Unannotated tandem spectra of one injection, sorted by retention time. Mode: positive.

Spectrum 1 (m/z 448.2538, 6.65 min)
m/z	RA
99.0468	0.26
109.0624	0.15
113.0795	0.12
115.1209	0.20
123.0728	0.16
141.0899	0.23
142.1667	0.12
157.1373	0.14
169.0989	0.32
204.1383	0.13
290.1850	0.19
318.2041	0.35
371.0242	0.15
403.2061	0.24
413.1995	0.35
429.3415	0.30
430.3368	0.63
431.2385	1.00

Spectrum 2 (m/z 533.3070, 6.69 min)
m/z	RA
343.3345	0.08
359.2710	0.06
403.3293	0.17
433.3096	0.11
445.3396	0.16
457.2551	0.08
471.5253	0.08
473.2502	0.34
475.2568	0.24
487.4029	0.15
489.4444	0.06
497.3745	0.13
498.3412	0.10
514.5167	0.12
515.4539	1.00
516.3193	0.31
524.8379	0.36
525.4778	0.06

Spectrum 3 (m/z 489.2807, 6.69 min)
m/z	RA
97.0644	0.56
102.0028	0.49
109.0633	0.54
109.1018	0.89
113.0594	0.73
121.1018	0.56
123.0415	0.98
123.0804	1.00
123.1169	0.81
127.9250	0.50
133.0863	0.70
152.1570	0.53
181.0821	0.78
197.0790	0.49
401.2957	0.52
401.3385	0.95
471.3480	0.61
471.3820	0.60

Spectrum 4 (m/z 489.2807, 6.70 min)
m/z	RA
279.2014	0.06
319.1853	0.06
359.3480	0.13
377.0511	0.05
401.3083	0.21
415.3737	0.06
427.4124	0.07
429.1868	0.14
431.2185	0.16
433.2872	0.11
443.3296	0.22
445.2626	0.09
453.3301	0.18
454.3152	0.10
470.5482	0.20
471.4097	1.00
472.3425	0.57
480.8058	0.50

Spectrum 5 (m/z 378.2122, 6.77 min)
m/z	RA
84.9719	0.18
95.0802	0.19
97.0827	0.42
99.0571	0.64
109.0698	0.15
111.0640	0.36
113.0454	0.41
115.1157	0.37
125.0299	0.17
137.1509	0.21
141.1417	0.27
155.1300	0.21
157.1056	0.39
248.1979	0.38
318.3018	0.16
359.3863	0.24
360.3482	1.00
361.3128	0.84

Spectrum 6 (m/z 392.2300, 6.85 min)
m/z	RA
97.0484	0.19
99.0607	0.17
109.0902	0.09
111.0829	0.10
113.0744	0.26
123.1412	0.12
149.0711	0.15
157.1236	0.24
167.0179	0.09
262.2610	0.10
280.2798	0.10
329.1739	0.10
332.3503	0.17
333.2043	0.10
357.2563	0.18
373.3509	0.25
374.3610	1.00
375.2188	0.69

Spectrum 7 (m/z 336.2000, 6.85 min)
m/z	RA
100.0189	0.15
104.9149	0.17
105.0329	0.15
116.9692	0.20
123.0809	0.43
123.1062	0.13
138.0935	0.23
162.1288	0.25
164.1082	0.33
204.1379	0.50
218.1532	0.28
222.1479	0.26
276.1284	0.18
282.3008	0.16
294.2113	0.19
294.3566	0.18
318.2081	1.00
318.2443	0.52

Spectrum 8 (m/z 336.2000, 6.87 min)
m/z	RA
101.0772	0.12
113.0967	0.07
115.1541	0.08
131.0729	0.10
137.1694	0.06
177.1349	0.06
222.2014	0.12
248.2229	0.11
276.2115	0.16
277.2895	0.07
278.2356	0.09
285.2534	0.07
294.2902	0.09
300.2935	0.10
301.2687	0.13
308.3318	0.12
318.2635	1.00
319.2186	0.38

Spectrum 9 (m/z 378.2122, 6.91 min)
m/z	RA
96.9903	0.22
99.0401	0.47
101.1151	0.17
111.1040	0.23
113.0474	0.34
115.0892	0.29
123.1416	0.24
141.0960	0.22
142.0862	0.11
155.1440	0.12
157.0675	0.32
231.1696	0.10
248.2359	0.30
320.2487	0.09
343.1897	0.22
359.2852	0.22
360.2249	1.00
361.1921	0.61

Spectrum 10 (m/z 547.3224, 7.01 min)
m/z	RA
389.1989	0.04
403.2157	0.04
417.2460	0.14
443.3700	0.04
447.3955	0.06
459.3596	0.13
473.2826	0.04
485.4782	0.07
487.2684	0.19
489.1452	0.11
501.4428	0.07
503.3955	0.10
511.4097	0.10
512.3664	0.09
528.6380	0.14
529.4468	1.00
530.3948	0.69
538.4504	0.08

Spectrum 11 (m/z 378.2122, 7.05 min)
m/z	RA
97.0316	0.25
99.0387	0.39
109.0208	0.10
111.1264	0.36
113.0237	0.26
115.1523	0.38
123.1387	0.22
141.0691	0.18
142.1438	0.17
155.1578	0.11
157.0782	0.41
159.0135	0.09
248.1358	0.26
249.2973	0.08
318.1595	0.13
343.2444	0.12
360.1065	1.00
361.2145	0.50

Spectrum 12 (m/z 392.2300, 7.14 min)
m/z	RA
97.0800	0.14
99.0785	0.22
113.1237	0.28
115.1313	0.13
123.1210	0.14
148.9756	0.20
157.0728	0.18
262.2318	0.14
279.1755	0.11
280.2374	0.13
332.3586	0.11
341.2146	0.11
346.3311	0.11
356.2360	0.11
357.1669	0.34
373.3774	0.26
374.3023	0.99
375.2564	1.00

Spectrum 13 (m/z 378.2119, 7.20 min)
m/z	RA
97.1324	0.37
99.0723	0.62
111.1474	0.37
113.0575	0.55
115.1166	0.50
137.0860	0.17
141.0172	0.48
155.1581	0.14
157.0815	0.42
171.1306	0.14
243.2034	0.13
248.2515	0.33
311.3023	0.11
318.2368	0.19
342.0540	0.25
343.1371	0.24
360.2899	0.79
361.2770	1.00

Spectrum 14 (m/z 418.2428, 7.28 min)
m/z	RA
123.1046	0.07
127.1635	0.05
275.1380	0.09
289.2708	0.05
291.2802	0.04
305.2350	0.04
331.3068	0.19
345.3170	0.05
359.2924	0.11
361.2610	0.10
363.1531	0.42
373.3647	0.08
375.3289	0.06
377.3488	0.07
383.4542	0.13
400.4286	0.09
401.3509	1.00
402.2498	0.26

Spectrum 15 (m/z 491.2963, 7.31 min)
m/z	RA
111.0169	0.11
113.0129	0.10
123.0652	0.14
157.0488	0.12
362.2261	0.32
403.3560	0.16
404.3400	0.09
415.3268	0.08
431.4477	0.09
432.3550	0.28
433.2819	0.09
446.3343	0.07
447.4122	0.12
457.3680	0.26
473.3956	0.49
474.3985	1.00
475.2431	0.58
483.9627	0.18

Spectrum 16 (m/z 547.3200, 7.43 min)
m/z	RA
123.1394	0.04
285.2306	0.04
309.2561	0.05
417.3676	0.23
447.3744	0.06
459.3689	0.12
485.5105	0.09
487.2217	0.15
489.3590	0.12
501.4292	0.06
502.8874	0.07
503.5629	0.05
511.4873	0.15
512.3603	0.06
528.6531	0.17
529.4688	1.00
530.4893	0.59
538.6767	0.06

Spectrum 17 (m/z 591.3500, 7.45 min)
m/z	RA
419.4229	0.08
447.2960	0.06
461.2888	0.25
477.3116	0.06
491.2810	0.11
503.2861	0.14
517.3962	0.07
529.5240	0.07
530.5875	0.06
531.3671	0.28
533.4249	0.19
545.5030	0.08
547.4451	0.07
555.4169	0.13
556.4166	0.08
572.6115	0.15
573.4445	1.00
574.5112	0.75

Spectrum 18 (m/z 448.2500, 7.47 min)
m/z	RA
97.0350	0.12
99.1390	0.19
109.1017	0.12
113.0173	0.12
115.0816	0.14
123.0634	0.18
141.1438	0.43
142.1317	0.22
169.0437	0.26
289.1669	0.20
290.1661	0.39
318.1639	0.36
403.2761	0.23
413.1969	0.32
429.4193	0.28
430.4059	0.55
431.2305	1.00
439.8665	0.13

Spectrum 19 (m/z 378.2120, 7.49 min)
m/z	RA
83.0956	0.17
97.1098	0.57
99.0581	0.58
101.0528	0.34
113.0462	0.44
115.0789	0.58
123.0801	0.41
125.1554	0.15
141.0963	0.33
157.1547	0.53
248.1930	0.31
290.3073	0.21
315.2477	0.15
318.3233	0.34
343.1325	0.28
359.3502	0.41
360.3704	0.86
361.1990	1.00

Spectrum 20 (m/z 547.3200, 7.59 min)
m/z	RA
335.2587	0.04
343.1760	0.06
415.3125	0.05
417.2294	0.19
443.2685	0.06
447.3687	0.06
459.3560	0.15
473.3114	0.04
485.3862	0.09
487.2413	0.20
489.2807	0.12
501.4503	0.06
503.3604	0.08
511.4395	0.06
512.2625	0.07
528.6502	0.22
529.4364	1.00
530.3875	0.61

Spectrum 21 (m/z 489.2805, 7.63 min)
m/z	RA
123.1303	0.05
357.1046	0.04
359.2631	0.06
375.3618	0.04
401.2841	0.12
412.3678	0.03
415.2849	0.07
427.3682	0.04
429.3082	0.13
431.4117	0.13
433.3637	0.05
443.4786	0.07
445.4062	0.08
453.3483	0.10
454.3363	0.07
471.3484	1.00
472.2536	0.33
480.8930	0.44

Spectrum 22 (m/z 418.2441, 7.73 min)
m/z	RA
123.1092	0.06
275.3295	0.05
289.2306	0.04
293.1953	0.04
305.1593	0.06
331.3430	0.14
345.3206	0.04
359.1856	0.14
361.1722	0.09
363.2401	0.26
373.3161	0.07
375.3128	0.05
377.2596	0.06
383.2420	0.09
384.3275	0.06
400.3717	0.06
401.3253	1.00
402.2820	0.23

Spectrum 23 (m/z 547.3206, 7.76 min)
m/z	RA
357.2786	0.04
359.3622	0.05
415.2465	0.05
417.2325	0.14
459.3151	0.12
472.2312	0.05
485.5113	0.05
487.3631	0.16
488.7578	0.04
489.4198	0.12
501.2962	0.12
503.3569	0.12
511.4033	0.09
512.4038	0.08
528.6064	0.24
529.4388	1.00
530.3437	0.57
538.6310	0.05

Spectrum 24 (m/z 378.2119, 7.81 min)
m/z	RA
97.1327	0.53
99.0923	0.42
101.1237	0.31
111.0848	0.35
113.1146	0.36
115.0579	0.54
125.1368	0.16
139.0955	0.14
141.1108	0.22
151.1439	0.12
157.1380	0.41
195.2114	0.20
248.1397	0.33
318.1655	0.26
320.2362	0.19
359.3997	0.27
360.4329	1.00
361.2441	0.62

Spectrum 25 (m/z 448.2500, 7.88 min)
m/z	RA
109.0772	0.18
113.1543	0.12
115.0781	0.16
123.0855	0.19
141.0713	0.41
142.1740	0.21
157.1248	0.17
169.0771	0.22
289.2356	0.31
290.2005	0.41
308.3315	0.12
318.1862	0.31
371.2613	0.16
403.2530	0.14
413.2300	0.30
429.4744	0.28
430.4467	0.50
431.2253	1.00

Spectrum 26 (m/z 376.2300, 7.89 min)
m/z	RA
97.1254	0.12
99.0412	0.36
111.1096	0.05
113.1527	0.09
115.1253	0.07
123.1648	0.07
141.1365	0.06
157.0587	0.47
169.1364	0.07
299.1999	0.10
301.2463	0.05
313.1487	0.05
316.1651	0.09
317.2171	0.06
341.2503	0.32
357.3598	0.09
358.3139	0.30
359.2052	1.00

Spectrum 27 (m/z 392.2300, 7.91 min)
m/z	RA
97.1016	0.22
99.0109	0.23
101.1045	0.10
113.0979	0.27
123.1383	0.13
148.9882	0.21
157.1722	0.16
167.0684	0.16
169.1471	0.11
279.2598	0.12
280.1272	0.31
332.1292	0.19
334.3073	0.10
341.2684	0.13
357.2219	0.23
373.3173	0.27
374.2982	1.00
375.2018	0.97

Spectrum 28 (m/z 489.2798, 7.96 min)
m/z	RA
271.1464	0.06
345.1656	0.07
349.2146	0.07
359.2399	0.13
401.3866	0.18
413.2927	0.08
415.2228	0.06
429.2960	0.15
431.2871	0.16
433.3602	0.09
443.4069	0.10
447.3566	0.07
453.3692	0.15
454.3268	0.10
470.4145	0.10
471.3931	1.00
472.2976	0.49
480.7545	0.56

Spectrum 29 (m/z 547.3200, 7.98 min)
m/z	RA
343.1575	0.08
417.2463	0.24
459.2168	0.13
471.3279	0.08
473.3453	0.06
485.5500	0.08
486.4689	0.07
487.2563	0.17
489.3494	0.22
501.3878	0.06
503.2984	0.08
511.4403	0.09
512.3327	0.11
528.5300	0.21
529.4150	1.00
530.3105	0.46
538.1488	0.08
538.9978	0.06

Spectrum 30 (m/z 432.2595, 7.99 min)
m/z	RA
123.1663	0.07
275.2240	0.06
289.2006	0.07
319.2191	0.05
321.0143	0.08
323.0012	0.05
333.3139	0.06
345.3100	0.05
373.1719	0.16
375.2809	0.11
387.4018	0.10
389.3500	0.05
397.3199	0.11
398.2516	0.09
414.3754	0.10
415.3317	1.00
416.3138	0.51
424.8401	0.08

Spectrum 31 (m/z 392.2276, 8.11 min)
m/z	RA
99.0214	0.27
111.1531	0.12
113.1434	0.27
125.1333	0.08
149.0730	0.29
150.0720	0.09
153.1118	0.09
157.1048	0.19
171.1682	0.08
262.2145	0.16
279.2393	0.10
280.2510	0.32
329.2431	0.18
332.2859	0.13
356.2553	0.10
357.1991	0.43
374.3295	0.99
375.2086	1.00

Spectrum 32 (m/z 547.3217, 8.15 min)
m/z	RA
341.2280	0.06
359.2789	0.06
361.3346	0.06
377.3265	0.07
389.3420	0.07
417.3284	0.16
459.3816	0.14
485.3740	0.06
487.4157	0.21
489.3234	0.19
501.4112	0.07
503.4436	0.13
511.4918	0.14
512.4003	0.13
528.6528	0.24
529.4968	1.00
530.3896	0.54
538.5456	0.13

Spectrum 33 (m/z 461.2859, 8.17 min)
m/z	RA
141.1170	0.11
155.1104	0.08
255.1645	0.08
269.0037	0.07
289.1729	0.13
303.2178	0.07
331.2426	0.07
361.1413	0.08
373.2459	0.18
401.1833	0.22
403.2886	0.13
405.2013	0.07
415.2985	0.11
425.3578	0.11
426.3111	0.08
442.4735	0.11
443.3494	1.00
444.2418	0.40

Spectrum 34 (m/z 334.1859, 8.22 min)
m/z	RA
97.0576	0.32
101.1266	0.37
113.1504	0.27
115.0626	0.29
123.1548	0.18
141.1534	0.12
155.1648	0.16
157.0952	0.21
167.1629	0.22
169.1169	0.38
171.0456	0.27
204.1338	0.11
215.0842	0.12
274.2112	0.10
299.1409	0.27
306.1636	0.11
316.1826	0.75
317.1349	1.00

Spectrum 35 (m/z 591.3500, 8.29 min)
m/z	RA
375.2878	0.09
403.3318	0.10
417.3438	0.08
461.2466	0.34
491.5999	0.08
503.4219	0.16
515.3843	0.12
517.4674	0.11
529.5371	0.19
531.3813	0.41
533.3862	0.21
545.3575	0.14
547.4643	0.11
555.3997	0.17
556.4966	0.15
572.6555	0.18
573.4933	1.00
574.4270	0.63

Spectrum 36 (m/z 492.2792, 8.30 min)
m/z	RA
111.0874	0.10
113.0814	0.12
123.1299	0.10
157.0979	0.19
248.1712	0.07
362.2712	0.26
425.2961	0.08
432.2431	0.35
434.2899	0.08
439.1012	0.07
447.3660	0.08
456.6584	0.09
457.3059	0.16
473.4154	0.34
474.3881	1.00
475.2516	0.64
483.3117	0.08
483.9138	0.14

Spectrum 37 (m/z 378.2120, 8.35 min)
m/z	RA
97.0384	0.36
98.9953	0.49
101.0484	0.21
111.0873	0.34
113.1496	0.31
115.0435	0.47
123.0947	0.29
141.1754	0.22
142.1509	0.16
157.1103	0.36
195.1877	0.16
248.1586	0.37
342.3578	0.15
343.2776	0.15
359.2849	0.27
360.2800	0.82
361.1610	0.64
378.2093	1.00

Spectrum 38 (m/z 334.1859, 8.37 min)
m/z	RA
99.0179	0.20
101.0782	0.32
113.1116	0.22
123.0805	0.13
141.1349	0.14
149.1006	0.19
157.1545	0.13
167.1586	0.11
169.1810	0.27
171.0423	0.32
187.1867	0.09
204.2050	0.12
274.1910	0.12
288.2970	0.09
298.0728	0.12
299.2081	0.21
316.2829	0.75
317.2013	1.00

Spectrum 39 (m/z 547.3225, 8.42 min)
m/z	RA
361.2581	0.05
401.1945	0.05
417.3383	0.21
433.4195	0.06
459.4381	0.09
471.5278	0.08
484.8506	0.06
485.5721	0.08
487.2948	0.24
489.4304	0.10
501.4038	0.08
503.3608	0.10
511.4566	0.09
512.3203	0.09
528.6032	0.25
529.4690	1.00
530.3688	0.42
538.5448	0.10

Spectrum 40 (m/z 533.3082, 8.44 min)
m/z	RA
345.3026	0.08
403.2701	0.21
433.4202	0.08
445.4086	0.17
456.0899	0.11
457.3522	0.08
459.3339	0.08
472.7449	0.09
473.3461	0.26
475.3134	0.25
487.4712	0.08
489.2050	0.11
497.3708	0.16
498.2935	0.11
514.7177	0.23
515.4822	1.00
516.3984	0.34
524.8787	0.56

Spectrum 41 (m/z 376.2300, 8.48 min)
m/z	RA
97.0146	0.13
99.0029	0.40
111.1161	0.06
113.0698	0.14
115.1094	0.07
123.1174	0.11
125.1225	0.06
153.1288	0.06
157.1284	0.55
169.1054	0.09
215.1770	0.06
299.2172	0.08
316.2081	0.10
340.1283	0.06
341.2490	0.38
357.4112	0.10
358.3502	0.29
359.1834	1.00

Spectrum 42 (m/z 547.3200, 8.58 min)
m/z	RA
361.4442	0.06
415.3824	0.06
417.3369	0.21
427.3410	0.06
449.2256	0.08
459.3898	0.18
473.2560	0.06
485.3223	0.08
487.3419	0.27
489.3500	0.12
501.3440	0.07
503.3870	0.11
511.2809	0.10
512.4129	0.20
528.8427	0.36
529.4908	1.00
530.3345	0.63
538.5717	0.10

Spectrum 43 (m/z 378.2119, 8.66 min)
m/z	RA
97.0533	0.36
99.0769	0.37
101.1248	0.19
109.1212	0.10
111.1322	0.22
113.0607	0.28
115.1189	0.39
123.0938	0.24
137.0201	0.18
141.1501	0.25
142.1604	0.10
157.1433	0.39
195.0878	0.22
248.1391	0.29
318.2400	0.13
343.3054	0.15
360.1295	1.00
361.1525	0.83

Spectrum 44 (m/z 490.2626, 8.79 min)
m/z	RA
123.1611	0.07
291.2693	0.06
361.3070	0.08
389.3715	0.06
391.2968	0.10
403.2112	0.15
417.2401	0.12
429.3326	0.07
431.2330	0.23
433.3316	0.13
445.3897	0.09
447.3199	0.07
455.4288	0.12
456.2905	0.09
472.4860	0.13
473.3912	1.00
474.3145	0.36
482.9768	0.13

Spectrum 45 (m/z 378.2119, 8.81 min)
m/z	RA
99.1344	0.65
101.0853	0.26
111.0627	0.34
113.0169	0.33
114.9963	0.59
123.1560	0.28
137.0968	0.15
141.1142	0.17
157.1472	0.43
159.0789	0.12
171.1535	0.14
248.2240	0.33
318.1364	0.29
342.2536	0.24
343.1693	0.20
359.3758	0.24
360.3212	1.00
361.1581	0.94

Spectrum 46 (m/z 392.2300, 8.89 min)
m/z	RA
97.0684	0.18
99.0508	0.21
113.0971	0.20
115.1503	0.12
123.1597	0.12
148.9702	0.14
150.1434	0.12
157.1671	0.26
195.1884	0.11
262.1936	0.10
280.2437	0.16
329.1319	0.16
332.2882	0.12
346.2351	0.14
357.2320	0.33
373.3485	0.19
374.3064	0.86
375.1617	1.00

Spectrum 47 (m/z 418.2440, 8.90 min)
m/z	RA
99.1146	0.05
275.1851	0.11
305.1754	0.06
319.1202	0.06
321.2167	0.05
331.1901	0.12
345.2330	0.07
359.1974	0.18
361.2667	0.10
363.1824	0.19
373.2850	0.08
375.2184	0.09
377.2190	0.05
383.3739	0.14
384.3276	0.08
400.3401	0.08
401.3196	1.00
402.2109	0.29

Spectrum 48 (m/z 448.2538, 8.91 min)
m/z	RA
97.1091	0.15
99.1022	0.21
109.1435	0.11
115.1487	0.19
123.1163	0.15
141.1852	0.27
157.1780	0.14
169.1555	0.25
289.2776	0.25
290.2018	0.26
318.3388	0.38
371.4318	0.12
403.3678	0.15
413.1976	0.38
429.4279	0.17
430.4699	0.53
431.2910	1.00
439.7561	0.11

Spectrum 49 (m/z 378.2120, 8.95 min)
m/z	RA
97.1320	0.44
99.1085	0.50
101.0883	0.29
111.1480	0.23
113.1009	0.32
115.1134	0.38
123.1377	0.26
137.1009	0.13
141.1338	0.20
157.0273	0.40
159.1413	0.13
181.2146	0.12
248.1441	0.37
317.9957	0.25
320.3267	0.12
343.2803	0.28
360.3364	1.00
361.2336	0.89

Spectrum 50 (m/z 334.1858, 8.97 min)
m/z	RA
97.0702	0.31
99.1070	0.18
101.0398	0.27
111.1365	0.16
113.1041	0.23
115.0948	0.16
141.1197	0.13
149.1463	0.14
155.1637	0.11
157.1576	0.21
167.1297	0.11
169.0862	0.24
171.0432	0.30
187.0873	0.10
215.1216	0.14
299.2002	0.17
316.2029	0.96
317.2226	1.00

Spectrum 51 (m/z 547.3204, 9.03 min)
m/z	RA
373.2316	0.06
417.1705	0.25
427.2871	0.05
433.3600	0.06
459.3520	0.14
471.3015	0.05
473.3354	0.07
485.3980	0.11
487.3260	0.31
489.3028	0.12
501.4432	0.10
503.3566	0.12
511.4539	0.09
512.3137	0.21
528.5290	0.20
529.3937	1.00
530.3101	0.59
538.6257	0.14

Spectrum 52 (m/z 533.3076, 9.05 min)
m/z	RA
255.1873	0.08
363.2943	0.06
403.1992	0.24
445.3554	0.21
459.3573	0.06
471.3437	0.07
472.7174	0.09
473.3361	0.36
475.2223	0.17
487.3199	0.09
489.3881	0.11
497.3737	0.16
498.2607	0.14
514.5733	0.15
515.4161	1.00
516.3328	0.38
521.9373	0.09
524.7832	0.55

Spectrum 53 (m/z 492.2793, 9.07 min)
m/z	RA
111.1204	0.09
123.1628	0.12
157.1399	0.10
248.2873	0.09
362.3401	0.29
415.3166	0.09
431.3859	0.09
432.2773	0.33
434.3629	0.08
446.4979	0.10
447.4400	0.10
456.4530	0.12
457.3579	0.23
473.4286	0.32
474.4561	1.00
475.3822	0.69
483.2745	0.25
483.9901	0.17

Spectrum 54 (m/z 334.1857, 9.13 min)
m/z	RA
97.0688	0.36
101.0531	0.42
109.0527	0.19
111.1490	0.21
113.0505	0.43
115.0748	0.26
148.9969	0.21
157.0339	0.26
167.1223	0.16
169.1942	0.39
171.1541	0.30
203.2285	0.12
215.2219	0.26
274.2457	0.26
290.1336	0.12
299.1718	0.15
316.2287	1.00
317.1490	0.97

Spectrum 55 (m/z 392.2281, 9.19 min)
m/z	RA
99.0825	0.26
111.1016	0.15
113.1541	0.24
115.0320	0.15
123.1513	0.12
149.0446	0.26
157.0501	0.22
195.2259	0.15
262.2458	0.13
279.2957	0.12
280.1957	0.21
328.9778	0.14
332.1280	0.14
356.3832	0.18
357.1979	0.29
373.4560	0.19
374.3582	0.92
375.2950	1.00

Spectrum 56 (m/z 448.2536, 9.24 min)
m/z	RA
97.0615	0.11
99.0491	0.20
109.0487	0.17
113.0328	0.13
114.9752	0.17
123.1362	0.22
141.0757	0.30
157.0136	0.11
169.0348	0.29
289.1554	0.13
290.1500	0.22
318.1951	0.32
371.2751	0.11
403.2833	0.12
413.0639	0.34
429.3849	0.19
430.3482	0.52
431.2148	1.00

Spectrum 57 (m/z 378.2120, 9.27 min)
m/z	RA
95.0420	0.16
97.0654	0.37
99.0227	0.48
111.1395	0.20
113.1152	0.48
123.1006	0.28
137.0225	0.20
141.1046	0.29
155.0416	0.14
157.1409	0.41
231.1841	0.20
248.1839	0.43
317.9316	0.27
342.3025	0.13
343.2008	0.22
359.2263	0.25
360.2353	1.00
361.2521	0.91

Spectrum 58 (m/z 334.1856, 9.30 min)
m/z	RA
97.1235	0.42
99.0663	0.20
109.1248	0.17
111.0064	0.15
113.0654	0.20
115.1305	0.27
123.1451	0.18
131.0954	0.12
149.1389	0.21
157.1612	0.26
167.1127	0.14
169.0636	0.22
171.1153	0.21
215.1267	0.11
274.1990	0.12
299.2544	0.17
316.2442	0.83
317.1859	1.00

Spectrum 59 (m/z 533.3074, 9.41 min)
m/z	RA
403.1846	0.16
419.2634	0.09
433.2996	0.09
445.3581	0.15
456.1516	0.06
457.2703	0.06
459.2937	0.08
473.2262	0.24
475.1529	0.21
489.3447	0.10
491.2224	0.07
497.5226	0.11
498.3675	0.10
515.2833	1.00
516.3407	0.36
521.9708	0.07
524.7698	0.56
525.5122	0.07

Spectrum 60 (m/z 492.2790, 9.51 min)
m/z	RA
111.1371	0.12
113.0887	0.13
115.1068	0.09
123.0359	0.20
155.0382	0.09
157.0656	0.14
227.1260	0.08
362.2090	0.26
403.2966	0.11
417.3308	0.09
432.2556	0.34
447.2628	0.10
456.3548	0.11
457.2186	0.22
473.5770	0.44
474.4637	1.00
475.3318	0.61
483.7079	0.39

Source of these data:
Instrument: LTQ Velos ETD
Method: LC-MS/MS lipidomics, positive mode
Run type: blank
Project: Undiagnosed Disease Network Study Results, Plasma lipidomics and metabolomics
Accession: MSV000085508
